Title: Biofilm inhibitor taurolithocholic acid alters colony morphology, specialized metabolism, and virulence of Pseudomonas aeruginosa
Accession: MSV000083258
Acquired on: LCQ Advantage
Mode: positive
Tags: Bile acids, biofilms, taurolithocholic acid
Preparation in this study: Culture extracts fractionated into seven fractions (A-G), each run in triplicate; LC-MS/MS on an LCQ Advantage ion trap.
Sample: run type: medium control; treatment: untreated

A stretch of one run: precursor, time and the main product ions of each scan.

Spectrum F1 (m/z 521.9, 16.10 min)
strong (>30%): 395.6 409.6
medium (5-30%): 297.5 351.3 408.9 521.8
weak (<5%): 221.7 239.4 283.6 333.6 350.7 377.6 381.6 394.4

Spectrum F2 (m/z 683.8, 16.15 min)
strong (>30%): 358.4 428.7
medium (5-30%): 354.7
weak (<5%): 284.5 298.5 356.9 372.5 444.6 650.5

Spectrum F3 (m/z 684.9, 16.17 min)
strong (>30%): 428.8 429.8
medium (5-30%): 354.8 355.8 358.4 359.5 666.6
weak (<5%): 298.5 428.0 444.6 683.0 684.8

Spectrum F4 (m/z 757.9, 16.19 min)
strong (>30%): 298.4 428.7 502.7
medium (5-30%): 280.7 342.5 354.9 358.3 414.7
weak (<5%): 238.2 266.9 282.4 344.4 632.3 646.0

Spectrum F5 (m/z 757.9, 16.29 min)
strong (>30%): 298.5 502.7
medium (5-30%): 266.8 280.8 282.2 297.4 324.9 342.5 354.8 358.4 414.6 428.7 518.6
weak (<5%): 344.5

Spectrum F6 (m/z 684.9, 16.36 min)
strong (>30%): 428.8 429.7
medium (5-30%): 298.4 354.8 358.4 359.5
weak (<5%): 284.6 342.0 355.6 357.8 370.4 444.7 445.9 666.7

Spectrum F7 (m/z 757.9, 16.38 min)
strong (>30%): 298.4 502.7
medium (5-30%): 282.6 357.9 358.5 414.8 428.7
weak (<5%): 280.9 312.3 342.2 344.5 354.8 740.2 758.2

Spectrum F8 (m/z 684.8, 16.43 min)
strong (>30%): 428.7
medium (5-30%): 354.8 358.4 429.7 666.5
weak (<5%): 285.5 298.9 359.5 444.7 447.7 460.5 684.7

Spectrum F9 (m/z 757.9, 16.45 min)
strong (>30%): 298.4 428.7 502.7
medium (5-30%): 280.8 282.3 354.7 358.5 757.6
weak (<5%): 266.8 284.7 325.1 414.8 502.1 661.8

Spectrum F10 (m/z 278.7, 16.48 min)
strong (>30%): 204.6 278.8
medium (5-30%): 112.7 148.7 166.6 189.7 190.7 203.4 233.5 242.7 260.7
weak (<5%): 188.4 231.7 270.2

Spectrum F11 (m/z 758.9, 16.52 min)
strong (>30%): 298.5 428.8 502.7
medium (5-30%): 280.9 284.5 299.4 354.7 358.3 359.4 429.7 503.6 518.5 740.6
weak (<5%): 282.2

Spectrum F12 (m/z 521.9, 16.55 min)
strong (>30%): 395.5 409.6
medium (5-30%): 333.6 351.4 521.8
weak (<5%): 221.6 283.6 297.6 350.5 408.7

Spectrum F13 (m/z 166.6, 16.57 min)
strong (>30%): 148.7 166.8
medium (5-30%): 104.6 120.8 138.9
weak (<5%): 83.6 84.6 109.9 110.8 120.0 122.8 126.5 134.6 152.4

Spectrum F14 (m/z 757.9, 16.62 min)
strong (>30%): 298.5 428.8 502.6
medium (5-30%): 266.8 280.9 282.6 284.4 296.8 297.6 340.1 358.3 414.7 520.4 758.1

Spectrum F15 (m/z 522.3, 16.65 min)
strong (>30%): 395.6 409.6
medium (5-30%): 333.5 351.2 394.8 410.7
weak (<5%): 366.0 396.6 409.0

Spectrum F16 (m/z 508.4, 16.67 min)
strong (>30%): 336.8 337.5 338.5 381.4 395.5 463.0
medium (5-30%): 319.4 390.7 418.0 465.2 467.5 475.6 489.3 490.8

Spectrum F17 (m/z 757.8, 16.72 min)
strong (>30%): 298.5 502.6
medium (5-30%): 266.7 280.9 282.4 358.4 414.7 428.7
weak (<5%): 254.9 342.4 354.6 357.2 432.0 740.8

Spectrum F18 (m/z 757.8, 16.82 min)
strong (>30%): 298.4 428.7 502.6
medium (5-30%): 280.8 282.5 324.9 344.9 354.7 357.9 358.6 414.6 656.5 717.6 758.0

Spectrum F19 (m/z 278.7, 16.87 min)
strong (>30%): 166.6 204.4 260.7 278.7
medium (5-30%): 148.7 214.4 246.4 250.8 252.5 259.8 264.3
weak (<5%): 232.1 247.0 249.7

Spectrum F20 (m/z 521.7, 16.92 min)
strong (>30%): 395.6 409.6
medium (5-30%): 333.7 351.2 395.0 521.7
weak (<5%): 283.5 287.7 296.6 297.5 381.4 393.6

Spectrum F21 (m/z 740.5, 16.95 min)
strong (>30%): 525.1 563.0 721.5 724.0
medium (5-30%): 366.3 639.7 663.7 725.7 740.8

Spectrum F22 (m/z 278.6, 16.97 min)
strong (>30%): 166.6 204.5 260.4 278.8
medium (5-30%): 105.0 122.9 148.8 170.8 233.5 242.8 245.5 261.1 263.2 265.2

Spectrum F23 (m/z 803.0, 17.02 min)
strong (>30%): 412.6 705.9
medium (5-30%): 471.8 680.5 690.2 695.2 711.0

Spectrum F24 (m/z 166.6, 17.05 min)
strong (>30%): 148.7 166.9
medium (5-30%): 104.6 119.7 120.9 128.9 134.1 134.7 138.0 138.8 147.7 152.6
weak (<5%): 124.1 165.0

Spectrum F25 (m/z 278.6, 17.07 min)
strong (>30%): 148.8 204.4 260.5 278.9
medium (5-30%): 122.8 165.9 166.5 168.5 183.9 207.9 224.9 234.8 250.4 262.1

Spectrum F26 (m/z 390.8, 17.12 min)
strong (>30%): 148.9 166.6 278.7
medium (5-30%): 112.4 260.3 278.0
weak (<5%): 180.8

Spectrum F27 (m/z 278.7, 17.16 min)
strong (>30%): 166.6 204.4 260.8 278.9
medium (5-30%): 122.9 136.3 148.7 150.9 181.8 182.8 220.0 228.4 259.9 263.4

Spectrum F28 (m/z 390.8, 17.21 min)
strong (>30%): 148.9 166.6 278.7
medium (5-30%): 260.4
weak (<5%): 112.0 112.7 277.9

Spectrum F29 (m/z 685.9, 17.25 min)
strong (>30%): 428.8 429.8 430.8
medium (5-30%): 354.7 356.0 358.6 359.7 360.4 667.6 685.7
weak (<5%): 270.1 357.0 445.8 447.2

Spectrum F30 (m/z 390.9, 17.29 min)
strong (>30%): 148.9 166.7 278.6
medium (5-30%): 112.6 260.4
weak (<5%): 148.3 166.0 259.6
